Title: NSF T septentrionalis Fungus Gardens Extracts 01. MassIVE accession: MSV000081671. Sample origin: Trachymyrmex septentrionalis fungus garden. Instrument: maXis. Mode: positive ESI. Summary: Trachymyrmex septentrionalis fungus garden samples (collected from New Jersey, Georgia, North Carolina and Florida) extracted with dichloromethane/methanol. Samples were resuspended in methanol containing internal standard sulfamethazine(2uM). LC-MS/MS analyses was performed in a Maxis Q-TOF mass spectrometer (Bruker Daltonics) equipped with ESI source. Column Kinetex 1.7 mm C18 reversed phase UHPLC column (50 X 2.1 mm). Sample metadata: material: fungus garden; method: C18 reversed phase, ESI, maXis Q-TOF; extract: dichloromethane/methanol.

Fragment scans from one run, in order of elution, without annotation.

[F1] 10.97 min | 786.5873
pico 184.0755 intens. 4
pico 194.9985 intens. 3
pico 215.0889 intens. 3
pico 223.1847 intens. 4
pico 233.0759 intens. 3
pico 233.1270 intens. 3
pico 244.1322 intens. 6
pico 274.1687 intens. 3
pico 279.0877 intens. 6
pico 281.1048 intens. 4
pico 290.1371 intens. 6
pico 309.2950 intens. 3
pico 313.2275 intens. 3
pico 320.1419 intens. 3
pico 337.1477 intens. 4
pico 369.2230 intens. 3
pico 377.3111 intens. 3
pico 393.3502 intens. 3
pico 421.2527 intens. 3
pico 421.4372 intens. 3
pico 552.3384 intens. 3
pico 576.5165 intens. 3
pico 672.4478 intens. 3
pico 674.4529 intens. 7
pico 675.4637 intens. 3
pico 783.5870 intens. 6
pico 784.5864 intens. 9
pico 786.5831 intens. 100

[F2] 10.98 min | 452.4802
pico 171.1141 intens. 5
pico 173.1395 intens. 5
pico 200.1985 intens. 4
pico 207.2107 intens. 5
pico 215.1897 intens. 7
pico 229.2214 intens. 5
pico 249.2580 intens. 3
pico 283.2392 intens. 3
pico 311.3547 intens. 6
pico 329.2866 intens. 4
pico 369.3828 intens. 4
pico 372.9106 intens. 3
pico 380.4307 intens. 5
pico 384.2412 intens. 5
pico 400.3864 intens. 2
pico 402.4221 intens. 3
pico 408.4642 intens. 4
pico 423.3616 intens. 4
pico 434.3823 intens. 24
pico 435.3851 intens. 15
pico 437.3634 intens. 3
pico 449.2410 intens. 3
pico 449.4775 intens. 6
pico 450.3976 intens. 4
pico 452.4851 intens. 100

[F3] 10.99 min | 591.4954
pico 212.0351 intens. 3
pico 231.1338 intens. 3
pico 279.1522 intens. 9
pico 293.2309 intens. 4
pico 307.2261 intens. 37
pico 308.2281 intens. 13
pico 310.2467 intens. 5
pico 312.0030 intens. 3
pico 313.2738 intens. 9
pico 335.2414 intens. 4
pico 340.1223 intens. 4
pico 349.2603 intens. 5
pico 363.3368 intens. 4
pico 374.2309 intens. 4
pico 492.3277 intens. 4
pico 527.3984 intens. 3
pico 532.4174 intens. 3
pico 552.4454 intens. 3
pico 555.4417 intens. 4
pico 556.4530 intens. 3
pico 588.3924 intens. 5
pico 588.5034 intens. 3
pico 589.3442 intens. 4
pico 589.3893 intens. 3
pico 589.4386 intens. 6
pico 589.5087 intens. 9
pico 589.6004 intens. 7
pico 591.4937 intens. 100

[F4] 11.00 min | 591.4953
pico 183.0288 intens. 2
pico 201.0455 intens. 2
pico 213.1579 intens. 2
pico 221.1143 intens. 1
pico 222.1454 intens. 2
pico 232.2017 intens. 2
pico 253.2156 intens. 2
pico 277.1488 intens. 2
pico 277.2831 intens. 2
pico 279.1534 intens. 2
pico 281.1622 intens. 2
pico 284.2067 intens. 1
pico 303.1989 intens. 2
pico 307.2219 intens. 62
pico 308.2247 intens. 4
pico 309.2221 intens. 2
pico 428.3680 intens. 2
pico 445.3931 intens. 1
pico 474.4684 intens. 2
pico 503.4642 intens. 1
pico 505.4426 intens. 2
pico 515.3752 intens. 2
pico 588.4547 intens. 2
pico 588.4872 intens. 3
pico 589.4526 intens. 3
pico 589.5081 intens. 4
pico 589.5522 intens. 3
pico 591.4954 intens. 100

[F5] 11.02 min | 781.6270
pico 184.0721 intens. 56
pico 223.0981 intens. 13
pico 225.1056 intens. 13
pico 244.1320 intens. 38
pico 246.1503 intens. 60
pico 247.1503 intens. 16
pico 250.1536 intens. 16
pico 273.1840 intens. 14
pico 274.1501 intens. 16
pico 290.1389 intens. 92
pico 291.1372 intens. 12
pico 292.1558 intens. 18
pico 315.1464 intens. 13
pico 316.1165 intens. 27
pico 318.1293 intens. 26
pico 334.1293 intens. 15
pico 334.1543 intens. 15
pico 336.1466 intens. 100
pico 337.1447 intens. 35
pico 357.0643 intens. 22
pico 377.3206 intens. 14
pico 392.2195 intens. 18
pico 444.8102 intens. 12
pico 519.3770 intens. 14
pico 613.4949 intens. 13
pico 672.4437 intens. 12
pico 779.5231 intens. 16
pico 779.5797 intens. 25

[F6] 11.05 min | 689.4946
pico 196.0735 intens. 5
pico 197.0805 intens. 8
pico 213.0737 intens. 5
pico 221.0470 intens. 6
pico 222.0713 intens. 4
pico 223.0613 intens. 6
pico 241.0736 intens. 17
pico 280.2732 intens. 4
pico 351.2463 intens. 5
pico 382.3215 intens. 5
pico 409.1847 intens. 4
pico 430.3664 intens. 6
pico 433.2534 intens. 6
pico 439.4054 intens. 4
pico 442.3589 intens. 6
pico 473.2276 intens. 6
pico 511.3347 intens. 4
pico 577.3683 intens. 13
pico 577.5193 intens. 4
pico 578.3758 intens. 10
pico 580.4017 intens. 14
pico 630.5025 intens. 4
pico 631.4910 intens. 5
pico 656.5204 intens. 4
pico 670.5442 intens. 5
pico 687.5109 intens. 6
pico 687.5602 intens. 7
pico 689.4982 intens. 100

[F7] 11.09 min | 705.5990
pico 184.1211 intens. 3
pico 191.0717 intens. 4
pico 201.0487 intens. 4
pico 232.1815 intens. 3
pico 241.0987 intens. 4
pico 251.1649 intens. 4
pico 255.0864 intens. 5
pico 267.1582 intens. 5
pico 271.1642 intens. 3
pico 271.2048 intens. 4
pico 281.0597 intens. 4
pico 309.2755 intens. 4
pico 349.2933 intens. 4
pico 355.0688 intens. 6
pico 362.3335 intens. 4
pico 374.2229 intens. 5
pico 376.2538 intens. 3
pico 411.3669 intens. 4
pico 475.3694 intens. 3
pico 556.3535 intens. 3
pico 639.4934 intens. 6
pico 645.5185 intens. 4
pico 686.6202 intens. 4
pico 702.4062 intens. 5
pico 703.4648 intens. 5
pico 703.5195 intens. 6
pico 703.5952 intens. 6
pico 705.5960 intens. 100

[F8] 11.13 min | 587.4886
pico 189.1630 intens. 8
pico 233.1508 intens. 18
pico 235.2047 intens. 9
pico 241.2194 intens. 7
pico 245.1515 intens. 100
pico 246.1506 intens. 15
pico 252.2711 intens. 12
pico 254.2803 intens. 7
pico 259.0882 intens. 12
pico 263.1269 intens. 8
pico 263.1769 intens. 9
pico 264.2717 intens. 10
pico 287.1549 intens. 10
pico 331.2180 intens. 14
pico 332.2262 intens. 7
pico 383.4066 intens. 9
pico 400.3503 intens. 8
pico 417.2608 intens. 8
pico 485.4872 intens. 13
pico 489.4071 intens. 7
pico 511.4496 intens. 32
pico 522.4776 intens. 11
pico 544.4785 intens. 9
pico 554.4855 intens. 13
pico 568.6003 intens. 6
pico 584.4095 intens. 6
pico 584.5194 intens. 7
pico 585.5115 intens. 16

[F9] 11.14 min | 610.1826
pico 221.0862 intens. 18
pico 222.0861 intens. 5
pico 225.0434 intens. 9
pico 239.0948 intens. 39
pico 240.0932 intens. 10
pico 266.9985 intens. 27
pico 267.9978 intens. 8
pico 281.0511 intens. 20
pico 285.0085 intens. 59
pico 286.0106 intens. 11
pico 287.0084 intens. 10
pico 299.0602 intens. 49
pico 300.0627 intens. 10
pico 301.0599 intens. 10
pico 303.0215 intens. 12
pico 344.9771 intens. 11
pico 355.0702 intens. 100
pico 356.0687 intens. 32
pico 357.0674 intens. 23
pico 373.0892 intens. 6
pico 400.9837 intens. 16
pico 401.9865 intens. 12
pico 402.9750 intens. 6
pico 415.0371 intens. 14
pico 417.0301 intens. 6
pico 418.9933 intens. 17
pico 419.9942 intens. 11
pico 420.9931 intens. 6

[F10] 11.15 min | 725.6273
pico 190.0954 intens. 33
pico 191.1757 intens. 27
pico 199.1643 intens. 29
pico 206.0765 intens. 32
pico 206.1668 intens. 34
pico 208.1414 intens. 29
pico 215.0465 intens. 33
pico 219.2079 intens. 81
pico 221.1193 intens. 37
pico 237.2320 intens. 36
pico 255.2298 intens. 67
pico 263.1796 intens. 31
pico 265.2547 intens. 31
pico 377.3098 intens. 74
pico 378.3152 intens. 33
pico 417.3697 intens. 100
pico 433.3098 intens. 59
pico 435.3817 intens. 75
pico 441.3123 intens. 39
pico 453.4143 intens. 36
pico 473.4330 intens. 45
pico 474.4488 intens. 33
pico 475.4517 intens. 27
pico 491.4363 intens. 27
pico 623.4889 intens. 27
pico 671.6071 intens. 32
pico 723.5013 intens. 33
pico 723.6116 intens. 55

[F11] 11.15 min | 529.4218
pico 497.3959 intens. 93
pico 498.3951 intens. 40
pico 499.4039 intens. 10
pico 529.4227 intens. 100

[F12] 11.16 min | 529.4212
pico 497.3956 intens. 100
pico 498.3977 intens. 22
pico 499.4190 intens. 3
pico 500.4024 intens. 3
pico 529.4208 intens. 81

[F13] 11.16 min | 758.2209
pico 184.0744 intens. 36
pico 207.0340 intens. 7
pico 221.0819 intens. 15
pico 223.0576 intens. 8
pico 225.0427 intens. 14
pico 227.0172 intens. 10
pico 239.0935 intens. 30
pico 281.0531 intens. 30
pico 282.0443 intens. 9
pico 285.0078 intens. 11
pico 299.0606 intens. 100
pico 300.0640 intens. 22
pico 301.0591 intens. 9
pico 341.0173 intens. 24
pico 342.0180 intens. 7
pico 344.9804 intens. 10
pico 355.0681 intens. 47
pico 356.0723 intens. 10
pico 359.0286 intens. 50
pico 360.0280 intens. 24
pico 361.0249 intens. 13
pico 373.0777 intens. 10
pico 400.9800 intens. 8
pico 415.0344 intens. 47
pico 416.0349 intens. 16
pico 417.0379 intens. 7
pico 429.0936 intens. 15
pico 755.5984 intens. 8

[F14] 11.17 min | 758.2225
pico 184.0732 intens. 18
pico 195.0011 intens. 9
pico 221.0823 intens. 19
pico 225.0419 intens. 30
pico 239.0970 intens. 16
pico 281.0519 intens. 23
pico 282.0528 intens. 7
pico 285.0079 intens. 7
pico 299.0610 intens. 100
pico 300.0626 intens. 17
pico 301.0602 intens. 11
pico 302.0581 intens. 6
pico 341.0160 intens. 30
pico 355.0692 intens. 38
pico 356.0715 intens. 16
pico 357.0693 intens. 8
pico 359.0288 intens. 60
pico 360.0293 intens. 14
pico 415.0340 intens. 51
pico 416.0336 intens. 13
pico 417.0335 intens. 13
pico 418.0441 intens. 7
pico 429.0901 intens. 15
pico 430.0892 intens. 12
pico 431.0856 intens. 8
pico 475.0055 intens. 9
pico 503.1116 intens. 7
pico 504.1073 intens. 6

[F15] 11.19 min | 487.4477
pico 191.0833 intens. 9
pico 193.1350 intens. 9
pico 209.1273 intens. 8
pico 223.2011 intens. 7
pico 247.2347 intens. 7
pico 249.1691 intens. 8
pico 289.2903 intens. 10
pico 291.2068 intens. 4
pico 354.8103 intens. 7
pico 438.3581 intens. 7
pico 438.4495 intens. 8
pico 467.4702 intens. 6
pico 468.0975 intens. 3
pico 470.4341 intens. 12
pico 485.3919 intens. 5
pico 485.5042 intens. 6
pico 487.4516 intens. 100

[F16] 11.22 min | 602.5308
pico 207.1789 intens. 45
pico 210.1667 intens. 69
pico 215.1772 intens. 45
pico 221.1281 intens. 47
pico 269.2451 intens. 66
pico 276.1614 intens. 63
pico 283.2596 intens. 100
pico 293.1735 intens. 77
pico 301.2133 intens. 57
pico 313.2197 intens. 97
pico 327.1785 intens. 49
pico 333.2473 intens. 56
pico 339.2844 intens. 57
pico 346.2709 intens. 84
pico 349.2808 intens. 56
pico 429.3371 intens. 46
pico 436.4791 intens. 55
pico 483.3766 intens. 55
pico 490.3505 intens. 46
pico 545.4463 intens. 55
pico 563.3550 intens. 52
pico 570.4489 intens. 52
pico 571.5174 intens. 62
pico 581.5178 intens. 70
pico 585.4736 intens. 53
pico 599.4507 intens. 77
pico 599.5150 intens. 50
pico 600.5045 intens. 69

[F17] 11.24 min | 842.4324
pico 187.1483 intens. 27
pico 201.1305 intens. 24
pico 244.1100 intens. 71
pico 248.1070 intens. 38
pico 253.1661 intens. 41
pico 259.1304 intens. 38
pico 260.2149 intens. 34
pico 289.1248 intens. 26
pico 291.1952 intens. 30
pico 331.2182 intens. 24
pico 349.2288 intens. 27
pico 419.1764 intens. 24
pico 491.3073 intens. 37
pico 495.2624 intens. 38
pico 501.2903 intens. 24
pico 529.3351 intens. 26
pico 539.3940 intens. 25
pico 557.3475 intens. 40
pico 583.5461 intens. 29
pico 598.3062 intens. 43
pico 633.5420 intens. 24
pico 803.3147 intens. 27
pico 824.4154 intens. 37
pico 833.8429 intens. 27
pico 839.6073 intens. 53
pico 839.6874 intens. 31
pico 840.4536 intens. 100
pico 840.6254 intens. 28

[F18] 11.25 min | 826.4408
pico 218.0911 intens. 5
pico 221.0675 intens. 4
pico 233.1286 intens. 6
pico 244.1091 intens. 4
pico 245.2339 intens. 5
pico 259.1300 intens. 6
pico 307.1644 intens. 4
pico 309.1269 intens. 5
pico 309.2945 intens. 5
pico 325.2975 intens. 5
pico 327.2035 intens. 7
pico 349.1671 intens. 5
pico 353.2275 intens. 4
pico 387.2118 intens. 4
pico 398.2260 intens. 6
pico 471.2593 intens. 7
pico 510.3636 intens. 4
pico 524.3478 intens. 4
pico 525.4260 intens. 5
pico 618.4875 intens. 5
pico 650.6061 intens. 7
pico 713.5145 intens. 4
pico 761.6184 intens. 5
pico 794.6401 intens. 6
pico 822.6224 intens. 5
pico 823.7161 intens. 5
pico 824.6079 intens. 5
pico 826.4406 intens. 100

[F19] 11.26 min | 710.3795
pico 188.0306 intens. 4
pico 189.1132 intens. 6
pico 190.1029 intens. 4
pico 191.1435 intens. 5
pico 192.1403 intens. 5
pico 195.1204 intens. 4
pico 197.1256 intens. 5
pico 209.1375 intens. 5
pico 239.2343 intens. 6
pico 248.1095 intens. 5
pico 266.1561 intens. 4
pico 282.2718 intens. 4
pico 293.1752 intens. 4
pico 297.1638 intens. 8
pico 298.9823 intens. 4
pico 330.2772 intens. 4
pico 384.3811 intens. 4
pico 401.3725 intens. 5
pico 405.1954 intens. 4
pico 423.3704 intens. 4
pico 433.3040 intens. 4
pico 495.3722 intens. 6
pico 544.4396 intens. 5
pico 619.4808 intens. 4
pico 707.5258 intens. 10
pico 708.3686 intens. 6
pico 708.5242 intens. 11
pico 710.3748 intens. 100

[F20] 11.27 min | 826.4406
pico 215.1431 intens. 5
pico 227.1947 intens. 4
pico 231.1074 intens. 4
pico 244.1109 intens. 8
pico 293.1822 intens. 5
pico 305.2917 intens. 6
pico 337.1975 intens. 4
pico 375.2239 intens. 4
pico 398.2608 intens. 6
pico 410.2733 intens. 6
pico 411.2548 intens. 4
pico 427.3394 intens. 3
pico 443.2156 intens. 5
pico 451.1175 intens. 4
pico 461.3322 intens. 6
pico 480.2474 intens. 8
pico 512.3901 intens. 4
pico 599.4820 intens. 4
pico 612.3992 intens. 6
pico 612.4963 intens. 3
pico 676.5081 intens. 4
pico 792.6400 intens. 4
pico 793.5571 intens. 4
pico 824.4209 intens. 5
pico 824.5065 intens. 4
pico 824.5530 intens. 4
pico 824.6738 intens. 9
pico 826.4366 intens. 100

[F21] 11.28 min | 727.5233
pico 174.1108 intens. 14
pico 209.0994 intens. 13
pico 213.1603 intens. 15
pico 221.1846 intens. 18
pico 325.2757 intens. 14
pico 328.0709 intens. 16
pico 349.1989 intens. 13
pico 379.3246 intens. 18
pico 411.3363 intens. 17
pico 412.3537 intens. 13
pico 417.2219 intens. 15
pico 423.2898 intens. 13
pico 431.2892 intens. 24
pico 432.2837 intens. 19
pico 433.3130 intens. 22
pico 437.2884 intens. 16
pico 471.3281 intens. 15
pico 543.4656 intens. 13
pico 650.4919 intens. 14
pico 671.5162 intens. 13
pico 685.4269 intens. 17
pico 695.5019 intens. 20
pico 696.5287 intens. 17
pico 707.5129 intens. 15
pico 724.3853 intens. 73
pico 725.3979 intens. 77
pico 725.5317 intens. 18
pico 727.5337 intens. 100

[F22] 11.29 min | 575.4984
pico 216.9959 intens. 8
pico 223.1461 intens. 8
pico 230.1556 intens. 5
pico 262.2592 intens. 3
pico 291.0540 intens. 7
pico 311.9330 intens. 2
pico 320.1769 intens. 7
pico 424.4534 intens. 6
pico 458.3581 intens. 6
pico 461.3237 intens. 4
pico 477.4092 intens. 3
pico 491.4220 intens. 8
pico 496.3879 intens. 4
pico 497.3517 intens. 5
pico 516.2829 intens. 9
pico 530.5250 intens. 4
pico 535.3834 intens. 6
pico 540.4418 intens. 4
pico 541.4786 intens. 4
pico 556.5135 intens. 8
pico 560.4432 intens. 6
pico 573.3572 intens. 8
pico 573.4682 intens. 10
pico 573.5034 intens. 8
pico 575.4965 intens. 100

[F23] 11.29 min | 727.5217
pico 178.1284 intens. 15
pico 186.1790 intens. 13
pico 207.1358 intens. 18
pico 208.1290 intens. 18
pico 235.1147 intens. 17
pico 243.1674 intens. 14
pico 317.2109 intens. 13
pico 321.1966 intens. 20
pico 332.2308 intens. 16
pico 379.3514 intens. 14
pico 431.2952 intens. 44
pico 433.3113 intens. 37
pico 441.2584 intens. 15
pico 475.3510 intens. 14
pico 499.3397 intens. 17
pico 529.5173 intens. 13
pico 569.3643 intens. 13
pico 683.5282 intens. 17
pico 685.4429 intens. 25
pico 686.4379 intens. 16
pico 693.5071 intens. 20
pico 719.0280 intens. 18
pico 724.3902 intens. 80
pico 725.3830 intens. 49
pico 725.5029 intens. 19
pico 725.5426 intens. 26
pico 725.6152 intens. 14
pico 727.5254 intens. 100

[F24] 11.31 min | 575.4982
pico 186.1306 intens. 2
pico 223.1456 intens. 4
pico 229.0678 intens. 2
pico 232.0011 intens. 2
pico 245.2280 intens. 2
pico 308.2174 intens. 3
pico 391.3428 intens. 4
pico 426.3713 intens. 2
pico 448.3827 intens. 1
pico 458.3728 intens. 2
pico 460.4372 intens. 3
pico 473.2445 intens. 2
pico 476.4189 intens. 2
pico 505.0336 intens. 2
pico 505.4748 intens. 3
pico 516.4755 intens. 2
pico 533.4492 intens. 1
pico 541.4280 intens. 3
pico 555.4702 intens. 2
pico 556.4364 intens. 1
pico 559.4736 intens. 3
pico 568.2524 intens. 2
pico 573.3400 intens. 3
pico 573.4574 intens. 3
pico 575.5021 intens. 100

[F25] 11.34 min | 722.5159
pico 173.0940 intens. 3
pico 255.2180 intens. 3
pico 273.2054 intens. 3
pico 483.3598 intens. 3
pico 494.4368 intens. 3
pico 495.2627 intens. 37
pico 496.2647 intens. 14
pico 514.2749 intens. 3
pico 551.1902 intens. 4
pico 551.3248 intens. 100
pico 552.3277 intens. 41
pico 553.2873 intens. 4
pico 553.3301 intens. 8
pico 607.3852 intens. 79
pico 607.4941 intens. 2
pico 608.3970 intens. 29
pico 609.3866 intens. 3
pico 647.4359 intens. 2
pico 653.5070 intens. 3
pico 663.4566 intens. 19
pico 664.4487 intens. 8
pico 665.4532 intens. 4
pico 665.5174 intens. 3
pico 685.4362 intens. 63
pico 686.4359 intens. 6
pico 703.4700 intens. 5
pico 719.6360 intens. 4
pico 720.5847 intens. 3

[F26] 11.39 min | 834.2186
pico 223.0654 intens. 18
pico 226.0361 intens. 17
pico 239.1774 intens. 15
pico 269.9820 intens. 16
pico 277.2200 intens. 12
pico 281.0498 intens. 13
pico 299.0684 intens. 61
pico 339.2910 intens. 19
pico 355.0688 intens. 100
pico 356.0727 intens. 44
pico 357.0733 intens. 29
pico 358.0634 intens. 13
pico 359.0165 intens. 13
pico 360.1331 intens. 15
pico 361.0244 intens. 25
pico 371.0941 intens. 24
pico 373.0768 intens. 18
pico 373.1098 intens. 16
pico 409.2237 intens. 16
pico 429.0897 intens. 13
pico 445.1127 intens. 27
pico 665.4727 intens. 14
pico 830.4672 intens. 23
pico 831.4431 intens. 16
pico 831.5951 intens. 18
pico 831.6719 intens. 15
pico 832.4478 intens. 22
pico 832.6125 intens. 14

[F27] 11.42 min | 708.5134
pico 177.1048 intens. 43
pico 280.1549 intens. 51
pico 285.1280 intens. 47
pico 307.2529 intens. 54
pico 311.2938 intens. 100
pico 361.1617 intens. 68
pico 363.2281 intens. 41
pico 377.3307 intens. 66
pico 383.0134 intens. 67
pico 405.3500 intens. 37
pico 495.2708 intens. 37
pico 523.3499 intens. 51
pico 551.3296 intens. 39
pico 581.3694 intens. 43
pico 591.5352 intens. 70
pico 595.4645 intens. 39
pico 607.3972 intens. 52
pico 608.3842 intens. 46
pico 663.4440 intens. 52
pico 664.4702 intens. 50
pico 691.5858 intens. 39
pico 704.5655 intens. 45
pico 705.5477 intens. 57
pico 705.5884 intens. 86
pico 705.7119 intens. 58
pico 706.5216 intens. 75
pico 706.6341 intens. 58
pico 708.5100 intens. 39

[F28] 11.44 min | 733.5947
pico 201.1636 intens. 13
pico 202.1722 intens. 4
pico 205.1630 intens. 4
pico 223.1745 intens. 6
pico 225.0752 intens. 3
pico 233.1862 intens. 5
pico 306.3174 intens. 3
pico 312.1510 intens. 3
pico 314.1379 intens. 3
pico 317.1770 intens. 4
pico 341.1612 intens. 3
pico 353.2292 intens. 3
pico 384.4262 intens. 4
pico 433.3091 intens. 10
pico 439.3653 intens. 8
pico 475.2743 intens. 5
pico 477.3379 intens. 3
pico 545.4495 intens. 4
pico 579.4431 intens. 4
pico 633.4629 intens. 4
pico 663.4437 intens. 5
pico 701.6002 intens. 4
pico 702.5352 intens. 3
pico 714.7070 intens. 3
pico 730.5625 intens. 6
pico 731.5366 intens. 14
pico 731.5830 intens. 6
pico 733.5900 intens. 100

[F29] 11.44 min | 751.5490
pico 233.1243 intens. 6
pico 253.0991 intens. 6
pico 280.1846 intens. 6
pico 284.2054 intens. 11
pico 329.2227 intens. 8
pico 335.2344 intens. 8
pico 345.2064 intens. 6
pico 375.3083 intens. 6
pico 378.3227 intens. 6
pico 396.8935 intens. 6
pico 405.3447 intens. 4
pico 469.2520 intens. 5
pico 473.3397 intens. 5
pico 496.2847 intens. 5
pico 501.4185 intens. 10
pico 503.3624 intens. 5
pico 551.3270 intens. 6
pico 574.4834 intens. 6
pico 583.4963 intens. 5
pico 591.5354 intens. 6
pico 605.4202 intens. 5
pico 608.3948 intens. 6
pico 731.6102 intens. 5
pico 734.5522 intens. 7
pico 748.5474 intens. 6
pico 748.5942 intens. 4
pico 749.6334 intens. 7
pico 751.5457 intens. 100

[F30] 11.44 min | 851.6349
pico 184.0751 intens. 14
pico 192.1336 intens. 14
pico 231.9099 intens. 7
pico 244.1285 intens. 8
pico 267.0872 intens. 11
pico 326.9614 intens. 10
pico 327.2516 intens. 7
pico 344.9708 intens. 7
pico 356.0679 intens. 9
pico 359.0364 intens. 6
pico 360.0297 intens. 8
pico 425.2010 intens. 7
pico 503.0994 intens. 8
pico 552.4496 intens. 7
pico 625.4843 intens. 8
pico 652.3865 intens. 8
pico 808.0097 intens. 6
pico 820.5497 intens. 9
pico 820.5859 intens. 9
pico 833.4017 intens. 7
pico 847.4644 intens. 7
pico 847.6469 intens. 9
pico 848.4760 intens. 11
pico 848.6113 intens. 15
pico 848.6835 intens. 12
pico 849.5963 intens. 16
pico 849.6872 intens. 6
pico 851.6447 intens. 100
